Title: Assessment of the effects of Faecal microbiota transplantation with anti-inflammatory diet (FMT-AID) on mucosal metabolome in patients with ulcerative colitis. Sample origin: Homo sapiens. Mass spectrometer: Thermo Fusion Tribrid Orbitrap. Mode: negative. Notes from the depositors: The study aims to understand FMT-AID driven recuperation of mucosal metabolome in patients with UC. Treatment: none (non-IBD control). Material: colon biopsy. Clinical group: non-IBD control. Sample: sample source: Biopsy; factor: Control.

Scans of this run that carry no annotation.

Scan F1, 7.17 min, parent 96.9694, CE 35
Very strong, > 60 %: 78.959 79.957
Weak, ≤ 5 %: 54.918 58.956 74.076 79.894 88.985

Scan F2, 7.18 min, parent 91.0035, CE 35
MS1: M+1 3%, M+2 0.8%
Very strong, > 60 %: 58.262 61.440 67.941 75.897

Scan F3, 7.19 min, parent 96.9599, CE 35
Very strong, > 60 %: 96.960
Strong, 25–60 %: 78.959 79.957
Weak, ≤ 5 %: 94.959

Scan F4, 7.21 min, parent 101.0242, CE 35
Very strong, > 60 %: 57.034 83.931

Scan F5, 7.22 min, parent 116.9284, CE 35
Very strong, > 60 %: 99.925 116.928
Medium, 5–25 %: 73.029
Weak, ≤ 5 %: 59.014 71.050 100.926

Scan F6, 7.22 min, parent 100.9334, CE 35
Very strong, > 60 %: 100.933
Strong, 25–60 %: 53.905

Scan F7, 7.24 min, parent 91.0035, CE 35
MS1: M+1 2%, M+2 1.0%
Very strong, > 60 %: 65.983 77.635 77.660 85.484 86.888

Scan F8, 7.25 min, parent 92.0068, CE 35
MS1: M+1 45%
Very strong, > 60 %: 52.525 63.070 66.627

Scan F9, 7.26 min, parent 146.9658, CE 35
Very strong, > 60 %: 61.988
Weak, ≤ 5 %: 64.928 77.997 94.946 102.932 108.058 109.093

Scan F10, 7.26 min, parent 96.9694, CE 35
Very strong, > 60 %: 78.959 79.957
Weak, ≤ 5 %: 61.120 67.312 88.626 94.430

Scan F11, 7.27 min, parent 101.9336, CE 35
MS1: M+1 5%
Very strong, > 60 %: 54.721 63.147 65.965 69.611 100.256

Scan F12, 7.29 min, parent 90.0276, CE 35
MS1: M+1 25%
Very strong, > 60 %: 90.027
Strong, 25–60 %: 50.637 54.614 59.563 62.546 66.620 79.526

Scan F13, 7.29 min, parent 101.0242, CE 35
Very strong, > 60 %: 83.931
Strong, 25–60 %: 52.413 58.423 59.522 61.680 70.786 90.403

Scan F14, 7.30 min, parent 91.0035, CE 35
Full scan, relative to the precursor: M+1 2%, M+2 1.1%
Very strong, > 60 %: 58.856 77.323

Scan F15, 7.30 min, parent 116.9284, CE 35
Very strong, > 60 %: 99.925 116.928
Medium, 5–25 %: 73.029
Weak, ≤ 5 %: 59.014 71.050 100.926

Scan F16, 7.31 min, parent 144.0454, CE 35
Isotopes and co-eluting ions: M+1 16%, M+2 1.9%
Very strong, > 60 %: 144.045
Strong, 25–60 %: 100.933
Medium, 5–25 %: 126.035

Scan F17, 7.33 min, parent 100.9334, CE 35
Very strong, > 60 %: 83.931 100.933
Strong, 25–60 %: 61.902 81.074

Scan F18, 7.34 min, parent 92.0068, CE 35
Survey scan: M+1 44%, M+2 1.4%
Very strong, > 60 %: 61.885 67.316

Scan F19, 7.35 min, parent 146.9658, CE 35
Very strong, > 60 %: 61.988
Medium, 5–25 %: 102.932
Weak, ≤ 5 %: 59.548 63.864 68.184 82.857 84.756 90.302 110.118 136.575

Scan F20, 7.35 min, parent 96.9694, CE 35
Very strong, > 60 %: 78.959 79.957
Weak, ≤ 5 %: 53.309 54.487 55.606 55.744 71.214 80.582 86.258 92.138

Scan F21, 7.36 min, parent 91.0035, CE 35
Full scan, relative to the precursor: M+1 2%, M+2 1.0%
Very strong, > 60 %: 58.883 68.924 84.377

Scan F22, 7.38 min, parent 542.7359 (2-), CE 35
Very strong, > 60 %: 129.067 173.534 173.544
Strong, 25–60 %: 87.056 88.040 96.009 113.072 180.103 181.098 312.157

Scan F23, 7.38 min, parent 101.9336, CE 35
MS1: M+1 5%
Very strong, > 60 %: 57.558 66.694 72.956 78.550 86.035 88.008

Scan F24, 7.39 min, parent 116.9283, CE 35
Very strong, > 60 %: 99.925 116.928
Medium, 5–25 %: 73.029
Weak, ≤ 5 %: 65.060 71.050 100.926

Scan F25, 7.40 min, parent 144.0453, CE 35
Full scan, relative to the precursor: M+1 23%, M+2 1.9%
Very strong, > 60 %: 100.933 144.045
Medium, 5–25 %: 60.576 60.578 65.189 82.609 84.733 93.546 99.925 135.610

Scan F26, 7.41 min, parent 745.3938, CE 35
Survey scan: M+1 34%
Very strong, > 60 %: 127.051 128.035 130.087 145.061
Strong, 25–60 %: 190.896 195.114 278.155 587.204 618.240 745.393

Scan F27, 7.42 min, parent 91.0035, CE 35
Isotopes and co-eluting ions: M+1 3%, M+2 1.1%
Very strong, > 60 %: 51.242 57.141 58.881 60.246 67.539 82.114 84.540 85.897 88.548

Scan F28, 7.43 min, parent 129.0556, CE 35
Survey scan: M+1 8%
Very strong, > 60 %: 98.939
Medium, 5–25 %: 61.988 85.029 97.931

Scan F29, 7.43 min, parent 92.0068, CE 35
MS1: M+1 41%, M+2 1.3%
Very strong, > 60 %: 52.474 54.637 59.512 72.719 86.744

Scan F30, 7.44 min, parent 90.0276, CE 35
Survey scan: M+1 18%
Very strong, > 60 %: 90.028
Strong, 25–60 %: 52.062 54.911
